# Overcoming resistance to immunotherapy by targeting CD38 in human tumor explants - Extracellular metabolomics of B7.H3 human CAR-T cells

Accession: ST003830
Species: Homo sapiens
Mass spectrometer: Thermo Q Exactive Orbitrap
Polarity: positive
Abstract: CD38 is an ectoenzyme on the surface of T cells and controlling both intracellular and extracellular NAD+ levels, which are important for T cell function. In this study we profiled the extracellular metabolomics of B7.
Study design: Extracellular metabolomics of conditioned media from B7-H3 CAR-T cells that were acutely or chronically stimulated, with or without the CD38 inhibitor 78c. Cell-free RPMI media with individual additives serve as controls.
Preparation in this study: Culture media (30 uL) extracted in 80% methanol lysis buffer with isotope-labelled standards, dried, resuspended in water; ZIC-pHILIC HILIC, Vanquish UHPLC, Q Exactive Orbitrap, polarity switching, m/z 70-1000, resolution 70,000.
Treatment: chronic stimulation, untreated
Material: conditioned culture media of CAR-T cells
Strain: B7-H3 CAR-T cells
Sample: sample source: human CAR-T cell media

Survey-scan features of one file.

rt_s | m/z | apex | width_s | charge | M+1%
374 | 160.076 | 6.1e5 | 17 | - | -
374 | 74.024 | 4.5e5 | 9 | - | -
375 | 170.060 | 2.4e6 | 18 | - | -
375 | 143.073 | 1.1e6 | 18 | - | -
375 | 243.053 | 7.6e5 | 20 | - | -
375 | 115.054 | 7.0e5 | 10 | - | -
375 | 188.082 | 6.3e5 | 11 | - | -
375 | 205.110 | 5.8e5 | 15 | - | -
375 | 241.082 | 5.5e5 | 37 | - | -
375 | 228.098 | 5.2e5 | 14 | - | -
375 | 75.026 | 3.9e5 | 17 | - | -
376 | 132.081 | 3.4e6 | 21 | - | -
376 | 150.052 | 2.7e6 | 5 | - | -
376 | 160.108 | 9.2e5 | 16 | - | -
376 | 154.050 | 7.9e5 | 26 | - | -
376 | 117.057 | 7.6e5 | 20 | - | -
376 | 150.046 | 4.4e5 | 10 | - | -
376 | 377.145 | 3.8e5 | 10 | - | -
377 | 409.187 | 1.6e6 | 15 | 1 | 34
377 | 150.050 | 8.5e5 | 18 | - | -
377 | 160.095 | 6.5e5 | 14 | - | -
377 | 150.077 | 4.8e5 | 9 | - | -
377 | 322.106 | 3.7e5 | 10 | - | -
378 | 150.065 | 3.3e6 | 20 | - | -
378 | 109.063 | 2.7e6 | 20 | - | -
378 | 150.107 | 1.1e6 | 18 | - | -
378 | 133.037 | 9.0e5 | 18 | - | -
378 | 133.027 | 8.3e5 | 17 | - | -
378 | 392.288 | 5.3e5 | 94 | - | -
378 | 171.064 | 3.9e5 | 17 | - | -
379 | 231.098 | 3.5e6 | 46 | - | -
379 | 282.120 | 3.0e6 | 17 | 1 | 27
379 | 188.064 | 1.2e6 | 15 | - | -
379 | 227.079 | 1.2e6 | 22 | - | -
379 | 133.028 | 8.1e5 | 13 | - | -
379 | 142.065 | 7.5e5 | 18 | - | -
379 | 150.008 | 7.4e5 | 17 | - | -
379 | 194.023 | 7.2e5 | 22 | - | -
379 | 189.067 | 7.0e5 | 21 | - | -
379 | 218.121 | 5.1e5 | 29 | - | -
379 | 184.108 | 4.7e5 | 29 | - | -
379 | 157.072 | 4.4e5 | 14 | - | -
381 | 120.066 | 3.3e6 | 14 | - | -
381 | 87.026 | 2.2e6 | 20 | - | -
381 | 151.055 | 1.4e6 | 22 | - | -
381 | 188.078 | 1.1e6 | 14 | - | -
381 | 205.105 | 1.0e6 | 16 | - | -
381 | 206.095 | 1.0e6 | 18 | - | -
381 | 203.082 | 8.2e5 | 40 | - | -
381 | 205.082 | 7.2e5 | 18 | - | -
381 | 119.069 | 6.4e5 | 13 | - | -
381 | 107.066 | 6.4e5 | 17 | - | -
381 | 85.028 | 6.1e5 | 22 | - | -
382 | 151.058 | 3.0e6 | 22 | - | -
382 | 155.069 | 2.0e6 | 22 | - | -
382 | 142.098 | 1.2e6 | 25 | - | -
382 | 105.037 | 1.2e6 | 17 | - | -
382 | 207.104 | 1.0e6 | 7 | - | -
382 | 115.054 | 5.3e5 | 8 | - | -
382 | 191.085 | 3.4e5 | 16 | - | -
383 | 158.068 | 2.1e6 | 22 | - | -
383 | 105.001 | 6.2e5 | 22 | - | -
383 | 183.077 | 5.8e5 | 28 | - | -
383 | 103.058 | 4.1e5 | 32 | - | -
384 | 213.123 | 7.1e5 | 17 | - | -
384 | 140.044 | 6.3e5 | 21 | - | -
384 | 115.021 | 5.9e5 | 20 | - | -
384 | 74.024 | 4.9e5 | 11 | - | -
384 | 132.012 | 4.4e5 | 36 | - | -
384 | 185.065 | 3.5e5 | 13 | - | -
385 | 125.071 | 2.7e6 | 38 | - | -
385 | 138.055 | 2.4e6 | 20 | 1 | 8
385 | 208.118 | 2.0e6 | 22 | - | -
385 | 221.092 | 1.5e6 | 52 | - | -
385 | 134.031 | 1.0e6 | 20 | - | -
385 | 100.051 | 9.8e5 | 11 | - | -
385 | 253.080 | 7.4e5 | 15 | - | -
386 | 388.190 | 5.9e5 | 23 | - | -
386 | 196.097 | 5.1e5 | 22 | - | -
386 | 151.123 | 4.7e5 | 15 | - | -
386 | 290.123 | 4.7e5 | 18 | - | -
386 | 155.075 | 4.0e5 | 20 | - | -
386 | 217.118 | 3.8e5 | 11 | - | -
386 | 74.060 | 3.6e5 | 35 | - | -
387 | 213.087 | 1.2e6 | 26 | - | -
387 | 273.108 | 6.9e5 | 18 | - | -
387 | 221.083 | 4.0e5 | 15 | - | -
389 | 243.065 | 3.8e5 | 9 | - | -
389 | 373.113 | 3.7e5 | 10 | - | -
390 | 90.091 | 2.1e6 | 13 | - | -
390 | 374.109 | 7.1e5 | 11 | - | -
390 | 252.113 | 3.4e5 | 8 | - | -
391 | 175.054 | 2.2e6 | 40 | 1 | 7
391 | 238.109 | 1.9e6 | 13 | 1 | 13
391 | 150.066 | 1.7e6 | 25 | - | -
391 | 270.135 | 9.5e5 | 11 | - | -
391 | 178.123 | 9.0e5 | 21 | - | -
391 | 282.049 | 7.2e5 | 10 | - | -
391 | 150.011 | 6.5e5 | 21 | - | -
391 | 374.136 | 5.7e5 | 10 | - | -
